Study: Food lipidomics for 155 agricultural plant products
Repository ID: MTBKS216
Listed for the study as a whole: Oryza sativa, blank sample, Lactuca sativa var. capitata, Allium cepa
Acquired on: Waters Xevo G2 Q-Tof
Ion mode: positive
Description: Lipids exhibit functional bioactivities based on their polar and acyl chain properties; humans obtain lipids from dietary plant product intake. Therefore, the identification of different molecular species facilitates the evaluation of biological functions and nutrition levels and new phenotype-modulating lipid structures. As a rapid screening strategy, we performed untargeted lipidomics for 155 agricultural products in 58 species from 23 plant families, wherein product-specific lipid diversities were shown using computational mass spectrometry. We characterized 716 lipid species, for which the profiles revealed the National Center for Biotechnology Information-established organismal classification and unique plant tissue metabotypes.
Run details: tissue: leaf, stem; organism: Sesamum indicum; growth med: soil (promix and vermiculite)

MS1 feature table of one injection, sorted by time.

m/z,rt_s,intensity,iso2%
814.620,391,4.5e2,-
683.585,391,3.0e2,-
413.796,392,1.5e3,-
581.470,392,8.6e2,-
773.279,392,6.2e2,-
785.590,392,4.9e2,-
167.036,392,4.6e2,-
763.595,392,4.5e2,-
782.547,392,4.2e2,-
822.676,392,3.2e2,-
1489.922,392,2.9e2,-
714.490,394,7.7e2,-
169.134,394,6.3e2,-
824.686,394,5.8e2,-
915.552,394,5.0e2,-
874.744,394,4.9e2,-
114.089,394,4.8e2,-
1490.889,394,4.6e2,-
894.700,394,4.1e2,-
909.522,394,3.6e2,-
748.598,394,3.2e2,-
199.168,394,2.9e2,-
727.711,394,1.1e3,-
844.679,394,9.2e2,-
606.583,394,8.4e2,-
592.563,394,7.6e2,-
760.595,394,7.2e2,-
699.591,394,5.2e2,-
885.545,394,4.7e2,-
129.100,394,3.0e2,-
429.372,395,9.4e2,-
897.713,395,5.4e2,-
823.658,395,4.1e2,-
760.562,395,3.8e2,-
883.533,396,5.4e2,-
582.484,396,3.7e2,-
575.490,396,3.5e2,-
167.032,396,2.8e2,-
171.146,397,7.2e2,-
880.629,397,5.5e2,-
783.742,397,5.1e2,-
845.700,397,3.8e2,-
865.692,398,1.5e3,-
429.318,398,7.3e2,-
782.558,398,6.6e2,-
537.440,398,5.8e2,-
786.582,398,4.9e2,-
869.676,398,3.5e2,-
658.592,398,3.1e2,-
875.576,398,2.7e2,-
149.933,399,7.0e2,-
688.492,399,5.8e2,-
757.563,399,5.5e2,-
884.541,399,4.5e2,-
781.556,399,3.4e2,-
758.584,400,1.0e3,-
535.508,400,7.7e2,-
874.717,400,5.3e2,-
929.784,400,4.4e2,-
392.285,400,3.4e2,-
814.606,400,2.7e2,-
708.680,401,6.3e2,-
882.691,401,6.2e2,-
863.742,401,5.3e2,-
690.496,401,3.3e2,-
825.677,401,3.0e2,-
760.678,401,2.7e2,-
896.698,401,8.1e2,-
1027.818,401,8.0e2,-
1058.827,402,1.3e3,-
929.619,402,1.0e3,-
786.596,402,6.5e2,-
1026.818,402,6.3e2,-
891.701,402,5.4e2,-
714.507,402,5.4e2,-
190.956,402,5.2e2,-
889.771,402,4.6e2,-
690.512,402,4.2e2,-
765.615,402,1.3e3,-
974.654,402,4.9e2,-
646.598,402,4.6e2,-
149.025,403,8.6e2,-
429.369,403,7.3e2,-
1438.980,403,7.1e2,-
823.657,403,6.6e2,-
751.625,403,4.9e2,-
907.521,403,3.4e2,-
125.104,403,3.2e2,-
947.782,403,2.9e2,-
149.929,404,9.8e2,-
536.505,404,7.8e2,-
784.554,404,7.1e2,-
851.612,404,6.7e2,-
1467.972,404,4.8e2,-
814.621,404,3.5e2,-
712.492,404,3.3e2,-
767.632,404,2.7e2,-
1447.940,404,7.0e2,-
1448.967,404,6.1e2,-
850.639,404,5.1e2,-
780.553,405,8.1e2,-
973.647,405,6.5e2,-
883.699,405,5.0e2,-
1059.806,405,4.7e2,-
823.674,405,3.7e2,-
766.607,405,3.7e2,-
742.740,405,2.8e2,-
850.618,405,8.2e2,-
582.580,405,7.0e2,-
1439.975,405,6.9e2,-
757.553,405,6.5e2,-
824.673,405,5.4e2,-
716.521,405,5.1e2,-
1468.023,405,4.8e2,-
720.663,405,3.5e2,-
565.552,406,1.3e3,-
898.723,406,1.2e3,-
893.547,406,9.8e2,-
427.376,406,6.7e2,-
425.800,406,4.0e2,-
947.754,406,3.7e2,-
812.600,406,3.0e2,-
895.534,406,2.9e2,-
909.024,406,2.8e2,-
886.555,406,2.7e2,-
169.132,406,1.1e3,-
710.693,406,7.6e2,-
784.578,406,7.3e2,-
1469.939,406,6.3e2,-
778.526,406,3.9e2,-
762.716,406,3.5e2,-
781.547,406,3.3e2,-
756.561,407,1.0e3,-
908.518,407,5.4e2,-
671.621,407,3.1e2,-
1052.834,407,5.4e2,-
634.574,407,5.1e2,-
552.425,408,9.6e2,-
708.650,408,8.2e2,-
147.931,408,7.6e2,-
670.634,408,5.0e2,-
1449.975,408,4.8e2,-
884.739,408,4.4e2,-
887.575,408,2.7e2,-
139.118,408,2.7e2,-
563.544,408,5.9e2,-
128.110,408,4.4e2,-
567.452,408,4.3e2,-
688.484,408,3.8e2,-
183.148,408,3.6e2,-
582.458,408,3.1e2,-
620.599,409,1.1e3,-
710.707,409,8.7e2,-
766.639,409,7.0e2,-
171.147,409,6.6e2,-
716.663,409,6.1e2,-
593.468,409,5.9e2,-
594.472,409,5.7e2,-
151.123,409,4.6e2,-
409.376,409,4.3e2,-
900.735,409,3.2e2,-
1014.745,409,3.2e2,-
423.352,409,3.0e2,-
700.673,410,9.5e2,-
858.687,410,9.1e2,-
870.711,410,8.7e2,-
857.524,410,7.1e2,-
701.667,410,6.0e2,-
892.533,410,5.0e2,-
711.698,410,4.8e2,-
592.560,410,3.5e2,-
996.833,410,3.4e2,-
606.574,410,2.8e2,-
170.131,410,7.4e2,-
782.559,410,6.3e2,-
690.520,410,4.3e2,-
552.441,410,3.8e2,-
812.620,410,3.3e2,-
718.532,410,2.7e2,-
391.283,410,1.4e3,-
338.337,410,5.4e2,-
888.730,410,4.5e2,-
427.379,410,3.6e2,-
895.541,410,3.4e2,-
536.516,410,3.1e2,-
301.216,410,2.8e2,-
910.742,411,3.6e2,-
780.545,411,6.8e2,-
620.591,411,6.5e2,-
207.154,411,4.2e2,-
392.292,411,3.3e2,-
858.700,412,9.7e2,-
750.633,412,7.4e2,-
537.434,412,6.5e2,-
566.447,412,6.1e2,-
872.732,412,4.4e2,-
716.512,412,3.3e2,-
128.104,412,3.0e2,-
756.551,412,9.9e2,-
188.957,412,8.5e2,-
